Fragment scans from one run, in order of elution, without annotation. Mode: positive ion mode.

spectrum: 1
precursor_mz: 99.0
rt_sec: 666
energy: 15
mz_array: [97.3]
intensity_array: [999]

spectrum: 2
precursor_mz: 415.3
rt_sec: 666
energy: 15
mz_array: [415.3,261.1,85.1,142.1,243.1,159.1,265.1,113.2,184.1,324.2]
intensity_array: [999,322,155,102,87,69,62,59,57,56]

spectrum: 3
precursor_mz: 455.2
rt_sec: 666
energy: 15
mz_array: [455.3,381.2,325.2,438.2,437.2,237.7,325.2,353.2,301.1,408.2]
intensity_array: [999,28,27,25,24,21,14,11,11,10]

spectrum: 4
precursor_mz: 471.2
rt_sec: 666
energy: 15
mz_array: [471.2,237.8,195.9,271.8,233.3,351.1,293.0,223.1,136.1,244.2]
intensity_array: [999,321,185,60,51,37,35,31,27,27]

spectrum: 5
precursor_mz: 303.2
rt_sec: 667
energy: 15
mz_array: [197.9,262.7,132.0,226.2,149.1,128.5,133.1,72.0,184.2,151.1]
intensity_array: [999,346,188,169,137,130,115,89,77,76]

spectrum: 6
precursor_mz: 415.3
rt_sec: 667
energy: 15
mz_array: [415.3,261.1,184.1,141.1,72.0,328.2,100.1,261.3,113.1,243.1]
intensity_array: [999,379,120,116,93,90,85,82,73,70]

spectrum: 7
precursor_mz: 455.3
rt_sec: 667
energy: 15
mz_array: [455.3,325.2,381.2,325.2,77.7,437.2,83.4,168.3,279.1,316.4]
intensity_array: [999,32,31,30,27,25,18,18,16,15]

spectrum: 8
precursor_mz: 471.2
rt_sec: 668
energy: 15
mz_array: [471.2,191.9,114.1,248.4,189.6,117.1,198.5,86.8,133.6,346.7]
intensity_array: [999,111,48,42,41,38,32,31,31,30]

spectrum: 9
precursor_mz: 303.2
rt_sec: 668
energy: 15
mz_array: [226.2,102.0,155.1,172.2,72.0,146.0,169.0,192.1,224.7,131.1]
intensity_array: [999,844,720,637,585,442,435,412,390,375]

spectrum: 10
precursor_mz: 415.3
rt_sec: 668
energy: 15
mz_array: [415.3,261.1,261.1,99.1,142.1,71.1,53.8,378.1,174.9,230.6]
intensity_array: [999,241,197,171,90,69,67,65,63,55]

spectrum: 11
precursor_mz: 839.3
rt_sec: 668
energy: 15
mz_array: [839.3,536.7,839.4,614.1,795.6,768.6,471.9,361.2,824.2,475.6]
intensity_array: [999,226,92,58,43,38,37,34,33,30]

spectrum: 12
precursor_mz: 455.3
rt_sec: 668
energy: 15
mz_array: [455.3,437.2,325.2,381.2,326.2,301.1,381.2,438.2,407.2,382.2]
intensity_array: [999,67,65,38,30,29,20,14,13,10]

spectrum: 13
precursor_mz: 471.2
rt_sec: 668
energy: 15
mz_array: [471.2,433.4,236.6,155.0,374.2,351.1,366.7,319.0,231.1,197.1]
intensity_array: [999,96,48,42,30,28,28,27,24,23]

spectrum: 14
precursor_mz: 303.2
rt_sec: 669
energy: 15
mz_array: [102.0,226.2,226.2,198.2,261.1,131.1,149.1,226.2,105.7,116.9]
intensity_array: [999,276,260,250,230,214,207,202,194,167]

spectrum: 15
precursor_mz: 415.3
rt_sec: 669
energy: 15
mz_array: [415.3,415.3,261.1,142.1,124.1,132.0,184.1,155.9,115.1,297.7]
intensity_array: [999,267,198,144,129,106,97,94,87,82]

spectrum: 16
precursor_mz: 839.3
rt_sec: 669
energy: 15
mz_array: [839.3,219.1,680.3,227.2,787.3,117.1,335.3,695.4,618.8,782.2]
intensity_array: [999,54,54,45,40,31,30,30,29,29]

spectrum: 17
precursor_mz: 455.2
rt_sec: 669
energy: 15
mz_array: [455.3,111.8,167.7,220.4,325.2,315.8,74.8,301.1,171.1,437.2]
intensity_array: [999,60,57,39,35,29,29,26,23,21]

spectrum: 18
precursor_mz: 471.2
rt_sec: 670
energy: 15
mz_array: [471.2,357.2,286.8,361.7,200.8,174.2,376.2,249.9,157.0,374.6]
intensity_array: [999,174,150,76,72,69,44,35,27,27]

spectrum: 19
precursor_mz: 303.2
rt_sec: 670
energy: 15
mz_array: [149.1,226.2,102.0,255.5,279.8,132.1,187.1,138.1,214.2,155.1]
intensity_array: [999,926,452,241,179,175,171,157,146,142]

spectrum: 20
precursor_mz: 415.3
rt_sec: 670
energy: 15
mz_array: [340.6,415.3,261.1,142.1,382.5,415.4,261.1,93.7,159.1,223.5]
intensity_array: [999,647,173,165,141,101,80,77,73,67]

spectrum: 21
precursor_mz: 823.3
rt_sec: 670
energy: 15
mz_array: [823.3,751.3,542.5,161.9,711.3,113.1,752.3,679.3,567.5,595.9]
intensity_array: [999,166,148,71,59,57,53,49,47,44]

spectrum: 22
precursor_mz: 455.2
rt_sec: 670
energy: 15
mz_array: [455.2,437.2,325.2,204.5,438.2,326.2,437.2,381.2,353.2,366.9]
intensity_array: [999,51,47,43,26,21,18,15,12,9]

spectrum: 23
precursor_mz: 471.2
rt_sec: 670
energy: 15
mz_array: [471.2,219.1,215.1,418.5,215.8,128.2,376.4,319.2,400.2,175.4]
intensity_array: [999,51,49,46,38,36,35,32,32,31]

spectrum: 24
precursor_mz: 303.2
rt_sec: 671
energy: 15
mz_array: [149.1,102.0,172.2,95.1,95.1,72.0,184.2,155.1,85.1,226.2]
intensity_array: [999,939,691,583,529,512,479,440,330,314]

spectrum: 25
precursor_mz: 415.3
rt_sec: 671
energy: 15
mz_array: [415.3,261.1,243.1,99.1,244.1,138.1,189.0,124.1,261.1,51.6]
intensity_array: [999,257,136,135,83,76,76,75,75,74]

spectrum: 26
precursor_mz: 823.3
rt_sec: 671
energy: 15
mz_array: [823.3,823.3,751.3,679.3,711.3,752.3,639.2,680.3,823.3,137.1]
intensity_array: [999,249,184,58,57,54,46,45,43,35]

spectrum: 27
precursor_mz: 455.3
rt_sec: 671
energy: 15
mz_array: [455.3,204.8,325.2,437.2,96.8,62.9,273.7,113.3,381.2,58.8]
intensity_array: [999,79,68,47,45,43,28,24,21,20]

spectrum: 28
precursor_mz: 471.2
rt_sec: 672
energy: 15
mz_array: [471.2,263.1,111.0,250.8,175.5,351.1,408.2,175.6,218.3,463.7]
intensity_array: [999,206,113,111,56,47,40,38,36,29]

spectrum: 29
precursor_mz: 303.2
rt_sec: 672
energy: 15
mz_array: [122.8,198.4,273.8,237.5,226.2,149.1,102.0,71.1,95.1,132.0]
intensity_array: [999,533,491,471,186,171,86,54,51,51]

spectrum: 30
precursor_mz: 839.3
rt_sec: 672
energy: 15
mz_array: [839.3,278.1,400.9,659.4,225.2,611.0,578.3,734.8,760.4,466.7]
intensity_array: [999,142,77,48,32,32,30,30,30,26]

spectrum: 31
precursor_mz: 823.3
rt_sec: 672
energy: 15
mz_array: [823.3,751.3,736.9,752.3,112.1,739.2,760.8,667.4,606.6,388.1]
intensity_array: [999,114,60,59,37,35,35,32,31,28]

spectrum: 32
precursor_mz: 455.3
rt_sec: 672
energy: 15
mz_array: [455.2,325.2,437.2,381.2,301.1,326.2,325.2,333.2,381.2,409.2]
intensity_array: [999,45,45,35,21,15,13,12,12,11]

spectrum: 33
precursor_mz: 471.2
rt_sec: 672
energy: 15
mz_array: [471.2,428.9,337.3,74.7,271.1,145.0,140.9,237.3,397.1,198.0]
intensity_array: [999,601,223,158,49,40,32,30,30,25]

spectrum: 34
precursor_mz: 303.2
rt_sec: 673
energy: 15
mz_array: [119.1,149.1,184.9,85.0,102.0,200.2,226.2,106.1,132.0,150.1]
intensity_array: [999,715,413,296,289,269,262,234,234,234]

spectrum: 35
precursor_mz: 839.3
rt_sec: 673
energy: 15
mz_array: [839.3,537.1,747.2,819.1,431.6,791.6,825.9,813.4,359.2,711.9]
intensity_array: [999,101,78,71,63,60,58,45,41,40]

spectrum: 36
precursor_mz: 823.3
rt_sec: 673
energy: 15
mz_array: [823.3,751.3,751.3,679.3,774.8,449.8,712.3,674.1,640.0,136.1]
intensity_array: [999,117,107,74,64,60,51,45,35,34]

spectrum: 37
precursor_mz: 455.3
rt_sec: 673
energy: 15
mz_array: [455.2,61.0,144.4,325.2,160.4,420.5,170.5,88.1,217.1,224.2]
intensity_array: [999,94,48,48,37,36,26,25,25,24]

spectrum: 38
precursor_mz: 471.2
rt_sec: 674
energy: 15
mz_array: [471.2,432.3,266.7,154.5,363.7,292.0,155.0,181.1,243.3,342.1]
intensity_array: [999,229,202,175,171,166,123,94,85,85]

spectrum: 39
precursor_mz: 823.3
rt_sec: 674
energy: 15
mz_array: [823.3,162.8,751.3,794.5,709.1,733.4,718.7,707.1,711.3,823.4]
intensity_array: [999,195,129,126,79,68,50,45,43,43]

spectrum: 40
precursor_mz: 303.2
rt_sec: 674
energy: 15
mz_array: [102.0,85.1,226.2,107.1,105.0,206.1,260.8,111.1,79.1,221.1]
intensity_array: [999,651,550,532,403,321,293,275,266,266]

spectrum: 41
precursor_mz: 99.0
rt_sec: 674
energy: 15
mz_array: [57.0,98.8]
intensity_array: [999,428]

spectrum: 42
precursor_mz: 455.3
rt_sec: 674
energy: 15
mz_array: [455.3,325.2,381.2,437.2,208.9,301.1,438.2,64.4,255.2,185.1]
intensity_array: [999,65,36,27,25,17,15,12,12,11]

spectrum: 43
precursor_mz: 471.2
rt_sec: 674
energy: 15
mz_array: [471.2,310.2,453.2,447.0,417.3,333.1,295.0,52.2,174.0,125.2]
intensity_array: [999,91,82,78,75,71,69,67,67,62]

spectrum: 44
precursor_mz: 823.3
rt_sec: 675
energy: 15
mz_array: [823.3,485.8,599.8,705.9,720.7,751.3,742.8,759.6,628.0,746.4]
intensity_array: [999,210,111,83,63,60,54,47,43,36]

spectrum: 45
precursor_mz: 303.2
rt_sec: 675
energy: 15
mz_array: [161.5,154.1,226.2,221.0,149.1,275.1,67.2,116.9,162.9,138.1]
intensity_array: [999,968,799,676,614,553,538,522,522,507]

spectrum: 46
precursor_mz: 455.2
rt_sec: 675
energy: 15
mz_array: [455.2,102.1,57.8,341.7,205.3,75.5,249.3,50.1,112.8,155.4]
intensity_array: [999,140,98,79,78,75,73,70,70,70]

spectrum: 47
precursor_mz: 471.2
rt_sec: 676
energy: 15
mz_array: [471.2,376.2,287.0,61.8,113.2,411.2,180.4,222.9,456.3,355.3]
intensity_array: [999,195,99,92,91,89,72,67,63,59]

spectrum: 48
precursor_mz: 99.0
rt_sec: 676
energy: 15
mz_array: [89.3,86.7,53.7,90.5]
intensity_array: [999,256,166,135]

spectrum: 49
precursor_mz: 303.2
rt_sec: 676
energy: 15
mz_array: [102.0,273.7,208.8,209.8,61.0,137.0,226.2,182.1,198.2,97.0]
intensity_array: [999,714,642,606,589,589,589,553,535,500]

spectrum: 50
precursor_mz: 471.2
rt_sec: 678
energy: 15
mz_array: [471.2,243.8,328.5,225.5,249.1,223.0,291.1,363.2,303.4,162.0]
intensity_array: [999,144,141,137,113,103,103,103,93,89]

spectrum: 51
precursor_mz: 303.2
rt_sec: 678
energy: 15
mz_array: [277.1,226.3,115.1,122.2,106.1,130.9,259.2,290.1,203.1,96.1]
intensity_array: [999,970,782,767,637,492,478,478,463,420]

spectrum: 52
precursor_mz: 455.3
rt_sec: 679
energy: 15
mz_array: [455.3,82.1,330.4,86.9,197.5,53.4,242.2,63.5,188.0,325.2]
intensity_array: [999,297,146,111,87,67,60,58,50,48]

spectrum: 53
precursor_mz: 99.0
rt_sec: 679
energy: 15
mz_array: [64.4,80.0,65.7]
intensity_array: [999,683,430]

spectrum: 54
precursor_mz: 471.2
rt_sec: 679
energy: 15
mz_array: [471.2,216.8,357.5,205.2,283.5,377.9,350.2,210.0,173.0,112.0]
intensity_array: [999,930,858,436,101,97,96,81,79,65]

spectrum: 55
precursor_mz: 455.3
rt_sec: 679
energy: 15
mz_array: [455.2,409.3,365.0,437.2,376.5,325.2,363.2,266.9,381.2,438.2]
intensity_array: [999,71,67,54,42,40,36,34,32,31]

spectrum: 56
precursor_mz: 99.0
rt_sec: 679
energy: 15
mz_array: [60.5,75.1]
intensity_array: [999,98]

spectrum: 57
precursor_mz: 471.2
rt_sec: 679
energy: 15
mz_array: [396.8,442.1,453.3,471.2,471.2,217.1,285.1,390.0,128.9,433.1]
intensity_array: [999,836,510,494,466,402,391,337,315,261]

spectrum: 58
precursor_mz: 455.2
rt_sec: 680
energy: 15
mz_array: [455.2,98.5,117.7,139.2,120.0,447.0,325.2,364.3,108.8,118.0]
intensity_array: [999,123,86,65,62,62,60,56,50,50]

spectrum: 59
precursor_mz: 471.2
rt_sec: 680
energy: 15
mz_array: [471.2,273.0,349.7,344.3,334.6,366.8,371.3,369.1,113.0,216.0]
intensity_array: [999,276,234,227,224,213,175,147,133,129]

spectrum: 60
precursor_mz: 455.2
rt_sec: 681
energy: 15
mz_array: [455.2,325.2,312.3,213.2,438.2,326.2,193.1,199.2,374.7,139.2]
intensity_array: [999,31,31,28,23,22,21,19,19,18]

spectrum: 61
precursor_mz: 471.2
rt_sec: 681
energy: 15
mz_array: [471.2,316.4,281.9,84.3,471.2,212.1,307.6,158.0,233.1,85.9]
intensity_array: [999,843,463,374,268,233,233,161,158,134]

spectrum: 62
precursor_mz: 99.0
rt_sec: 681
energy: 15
mz_array: [81.7]
intensity_array: [999]

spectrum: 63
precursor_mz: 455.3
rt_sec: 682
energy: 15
mz_array: [455.2,418.9,146.1,62.5,190.7,348.2,58.8,401.4,153.0,437.2]
intensity_array: [999,307,121,100,78,77,70,68,67,66]

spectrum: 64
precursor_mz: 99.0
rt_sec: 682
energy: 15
mz_array: [56.5,99.0]
intensity_array: [999,792]

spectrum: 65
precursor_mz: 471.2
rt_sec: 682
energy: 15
mz_array: [162.4,471.2,412.3,447.6,347.2,195.1,350.7,104.4,171.1,338.1]
intensity_array: [999,733,476,266,210,128,112,109,109,104]

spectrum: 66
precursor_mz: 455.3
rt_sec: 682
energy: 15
mz_array: [455.3,381.2,437.2,325.2,325.2,407.2,300.9,104.9,255.2,340.2]
intensity_array: [999,64,54,48,39,39,38,32,26,23]

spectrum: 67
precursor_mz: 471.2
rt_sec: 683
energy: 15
mz_array: [341.9,425.2,471.2,309.0,336.2,361.9,123.1,443.2,342.0,364.1]
intensity_array: [999,148,109,52,49,48,39,36,34,34]

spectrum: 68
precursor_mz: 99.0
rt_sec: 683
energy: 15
mz_array: [70.3,80.9,84.5,81.4,72.5,87.2,90.3,85.3,87.6,75.4]
intensity_array: [999,950,877,828,694,682,572,560,560,500]

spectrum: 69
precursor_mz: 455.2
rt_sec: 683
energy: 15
mz_array: [455.3,351.4,287.0,437.2,451.7,325.2,353.2,209.5,298.9,381.2]
intensity_array: [999,199,115,113,91,86,65,41,37,36]

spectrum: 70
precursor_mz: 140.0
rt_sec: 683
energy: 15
mz_array: [67.5,99.0,81.0]
intensity_array: [999,619,310]

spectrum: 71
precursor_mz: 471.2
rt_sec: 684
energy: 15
mz_array: [471.2,421.2,121.1,361.5,471.2,471.2,210.1,96.1,468.8,326.5]
intensity_array: [999,430,256,256,252,204,145,112,112,107]

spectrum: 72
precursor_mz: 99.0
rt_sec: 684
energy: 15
mz_array: [64.5,64.5,68.9,69.4]
intensity_array: [999,857,753,397]

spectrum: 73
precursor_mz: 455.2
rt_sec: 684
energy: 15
mz_array: [455.2,381.2,438.2,166.1,205.0,255.2,198.9,382.1,350.7,211.1]
intensity_array: [999,63,62,55,54,54,49,39,38,37]

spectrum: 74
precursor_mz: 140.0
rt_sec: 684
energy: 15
mz_array: [101.0,95.1,113.1,76.8,99.0]
intensity_array: [999,615,435,269,230]

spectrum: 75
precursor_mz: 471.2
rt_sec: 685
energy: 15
mz_array: [471.2,311.3,320.1,361.1,230.9,333.2,212.0,151.6,183.0,426.3]
intensity_array: [999,619,520,520,478,464,464,436,422,422]

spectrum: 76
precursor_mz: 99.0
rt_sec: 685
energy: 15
mz_array: [54.9,97.2,55.5,58.0,59.9,80.4,84.0,91.1,57.1,80.4]
intensity_array: [999,906,892,882,685,662,650,627,476,406]

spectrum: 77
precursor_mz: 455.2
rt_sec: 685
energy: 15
mz_array: [455.3,129.7,404.8,216.5,326.2,353.2,92.6,120.8,381.2,127.6]
intensity_array: [999,745,278,205,96,89,84,84,81,74]

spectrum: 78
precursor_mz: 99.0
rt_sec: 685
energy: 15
mz_array: [68.0]
intensity_array: [999]

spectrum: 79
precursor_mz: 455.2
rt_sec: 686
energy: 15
mz_array: [455.3,434.9,319.1,308.8,425.3,383.2,134.1,437.2,197.1,199.2]
intensity_array: [999,185,124,87,77,64,57,54,53,52]

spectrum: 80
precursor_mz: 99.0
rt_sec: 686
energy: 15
mz_array: [65.3,58.0,68.1,53.4,81.9,87.4,86.5,79.7,73.2,83.1]
intensity_array: [999,585,528,386,366,349,341,300,223,219]

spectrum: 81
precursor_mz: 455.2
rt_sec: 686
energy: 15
mz_array: [455.3,149.9,425.3,445.5,232.8,354.2,325.2,229.1,422.0,154.6]
intensity_array: [999,383,91,90,87,77,76,74,71,68]

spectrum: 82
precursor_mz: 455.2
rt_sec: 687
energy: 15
mz_array: [455.2,325.2,425.3,173.3,321.0,212.1,242.1,353.2,411.8,267.1]
intensity_array: [999,136,127,118,76,59,52,51,50,48]

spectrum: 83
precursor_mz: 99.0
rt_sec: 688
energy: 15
mz_array: [95.7,81.6,79.3,56.4,62.7,75.9,97.2,76.3,88.0,68.7]
intensity_array: [999,694,673,536,420,389,389,379,347,345]

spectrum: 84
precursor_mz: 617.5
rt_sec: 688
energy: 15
mz_array: [617.5,245.4,264.3,83.3,194.1,332.1,81.1,330.7,179.2,493.7]
intensity_array: [999,322,242,225,123,120,117,117,77,74]

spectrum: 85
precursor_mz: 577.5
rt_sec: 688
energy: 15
mz_array: [577.5,577.5,264.3,577.1,182.4,135.1,148.1,138.1,149.3,81.1]
intensity_array: [999,249,165,141,112,103,92,90,86,73]

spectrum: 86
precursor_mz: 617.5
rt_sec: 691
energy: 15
mz_array: [617.5,617.5,159.1,264.3,335.3,211.2,331.3,264.3,588.6,336.3]
intensity_array: [999,151,141,86,82,76,68,65,57,56]

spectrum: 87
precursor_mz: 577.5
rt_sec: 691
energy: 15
mz_array: [577.5,318.5,577.5,247.3,348.7,81.1,296.3,78.0,226.9,577.3]
intensity_array: [999,137,126,103,85,79,69,59,59,58]

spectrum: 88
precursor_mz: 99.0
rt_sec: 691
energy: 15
mz_array: [66.3,55.3,75.0,84.2,69.2,53.2,58.5,70.0,89.8,72.1]
intensity_array: [999,926,910,772,752,554,515,495,465,445]

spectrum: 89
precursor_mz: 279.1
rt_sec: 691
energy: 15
mz_array: [201.1,279.1,171.0,115.1,246.1,241.1,170.0,202.1,254.1,154.1]
intensity_array: [999,390,115,95,68,67,64,63,54,53]

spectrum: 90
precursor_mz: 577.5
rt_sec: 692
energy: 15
mz_array: [577.5,179.2,228.6,67.7,102.1,304.9,495.2,248.7,123.1,334.3]
intensity_array: [999,509,196,180,121,108,97,84,74,68]

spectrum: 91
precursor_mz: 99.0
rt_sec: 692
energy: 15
mz_array: [84.7,84.6,84.8]
intensity_array: [999,48,32]

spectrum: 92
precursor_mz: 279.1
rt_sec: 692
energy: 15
mz_array: [201.1,279.1,238.5,202.1,207.1,173.1,202.1,114.0,203.1,119.1]
intensity_array: [999,617,546,356,259,111,91,65,62,56]

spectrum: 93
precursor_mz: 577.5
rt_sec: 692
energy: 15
mz_array: [93.6,577.6,577.5,563.4,91.1,577.2,66.0,93.1,160.1,338.3]
intensity_array: [999,501,158,81,68,60,55,54,50,46]

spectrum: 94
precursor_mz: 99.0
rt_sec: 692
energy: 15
mz_array: [70.9,53.2,75.8,86.6,51.5,88.5,90.8,53.3,60.5,65.5]
intensity_array: [999,469,407,351,331,269,269,241,220,220]

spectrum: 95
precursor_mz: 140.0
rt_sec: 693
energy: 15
mz_array: [80.6,137.3,81.0,101.0,129.1,83.1,99.0]
intensity_array: [999,406,194,180,129,108,64]

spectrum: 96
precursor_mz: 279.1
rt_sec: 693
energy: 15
mz_array: [201.1,143.3,279.1,201.0,202.1,117.9,241.1,184.0,220.9,183.0]
intensity_array: [999,384,301,257,247,192,79,68,67,58]

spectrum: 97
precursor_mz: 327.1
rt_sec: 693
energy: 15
mz_array: [176.0,327.1,152.1,175.0,215.0,174.9,168.1,179.1,192.6,168.1]
intensity_array: [999,555,376,235,229,228,201,190,184,179]

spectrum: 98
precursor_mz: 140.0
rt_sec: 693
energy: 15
mz_array: [99.0,50.8,57.9]
intensity_array: [999,874,357]

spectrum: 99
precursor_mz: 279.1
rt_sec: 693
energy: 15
mz_array: [201.1,279.1,173.1,151.3,114.5,153.1,154.1,202.1,184.0,129.1]
intensity_array: [999,791,139,80,73,72,72,70,68,57]

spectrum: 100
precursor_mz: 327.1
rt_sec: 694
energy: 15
mz_array: [327.1,152.1,215.0,168.1,153.1,242.4,233.8,222.1,209.1,227.1]
intensity_array: [999,533,528,520,445,295,220,207,198,194]

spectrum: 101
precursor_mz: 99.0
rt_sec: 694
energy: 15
mz_array: [72.4,53.0,50.1,96.1,67.0,57.8,54.2,78.4,75.5,97.1]
intensity_array: [999,722,643,575,547,520,454,438,397,397]

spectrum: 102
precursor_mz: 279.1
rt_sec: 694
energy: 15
mz_array: [201.1,279.1,173.1,202.1,94.6,171.9,241.1,170.0,279.1,129.1]
intensity_array: [999,431,265,160,156,150,126,118,111,102]

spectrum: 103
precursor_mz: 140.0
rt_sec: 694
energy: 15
mz_array: [101.0]
intensity_array: [999]

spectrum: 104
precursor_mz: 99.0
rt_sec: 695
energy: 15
mz_array: [61.7,79.8]
intensity_array: [999,349]

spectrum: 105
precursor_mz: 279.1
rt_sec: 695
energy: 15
mz_array: [201.1,279.1,262.7,215.5,172.0,202.1,128.1,133.0,184.7,171.0]
intensity_array: [999,470,390,272,96,78,77,76,72,55]

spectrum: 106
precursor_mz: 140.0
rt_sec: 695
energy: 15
mz_array: [63.5,99.0,137.9,122.0,81.7,100.0,136.7,101.0,115.9]
intensity_array: [999,666,666,479,366,366,333,316,316]

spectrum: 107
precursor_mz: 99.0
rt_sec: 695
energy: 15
mz_array: [79.1,87.2,52.1,70.6,69.0,65.8,85.7,66.7,84.7,50.5]
intensity_array: [999,871,842,797,771,699,699,642,614,542]

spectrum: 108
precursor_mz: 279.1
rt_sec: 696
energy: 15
mz_array: [201.1,279.1,171.0,171.0,130.1,207.2,203.1,202.1,265.4,213.0]
intensity_array: [999,319,176,138,135,110,108,107,106,102]

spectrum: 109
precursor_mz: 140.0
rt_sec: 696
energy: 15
mz_array: [99.0,101.0,108.9,115.1]
intensity_array: [999,999,437,349]

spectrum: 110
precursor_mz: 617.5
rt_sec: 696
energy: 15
mz_array: [617.5,120.4,264.3,251.1,599.5,282.3,111.1,76.4,306.9,505.4]
intensity_array: [999,498,237,161,102,91,80,79,79,78]

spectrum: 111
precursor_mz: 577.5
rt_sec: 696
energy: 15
mz_array: [577.5,517.6,504.0,123.1,392.0,577.2,304.6,105.2,115.9,129.4]
intensity_array: [999,420,220,184,150,150,128,94,83,83]

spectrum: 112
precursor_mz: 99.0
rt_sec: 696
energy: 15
mz_array: [65.4]
intensity_array: [999]

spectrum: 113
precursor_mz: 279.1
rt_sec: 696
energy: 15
mz_array: [201.1,279.1,171.0,183.0,172.9,173.1,218.9,153.5,241.1,132.1]
intensity_array: [999,704,156,144,105,98,90,89,85,67]

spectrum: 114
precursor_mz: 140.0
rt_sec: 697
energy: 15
mz_array: [103.1,99.0,101.0]
intensity_array: [999,856,712]

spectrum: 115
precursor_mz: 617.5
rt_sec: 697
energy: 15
mz_array: [617.5,339.3,264.3,264.3,309.3,609.3,599.5,549.3,580.3,248.3]
intensity_array: [999,101,92,83,76,74,74,71,66,62]

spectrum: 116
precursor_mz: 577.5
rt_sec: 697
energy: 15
mz_array: [577.5,300.2,211.1,299.1,506.2,193.1,167.2,266.2,577.4,215.1]
intensity_array: [999,140,122,86,82,76,74,67,64,61]

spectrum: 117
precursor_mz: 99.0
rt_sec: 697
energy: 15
mz_array: [68.5,68.1,62.2,70.5,85.5,94.1,85.9,58.6,76.5,81.4]
intensity_array: [999,576,418,345,324,230,220,215,178,173]

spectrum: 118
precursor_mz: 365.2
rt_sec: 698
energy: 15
mz_array: [365.1,123.1,342.5,277.1,85.7,256.1,345.9,270.2,97.1,132.9]
intensity_array: [999,380,373,336,298,291,291,283,276,275]

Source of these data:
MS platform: Waters SYNAPT G2-S
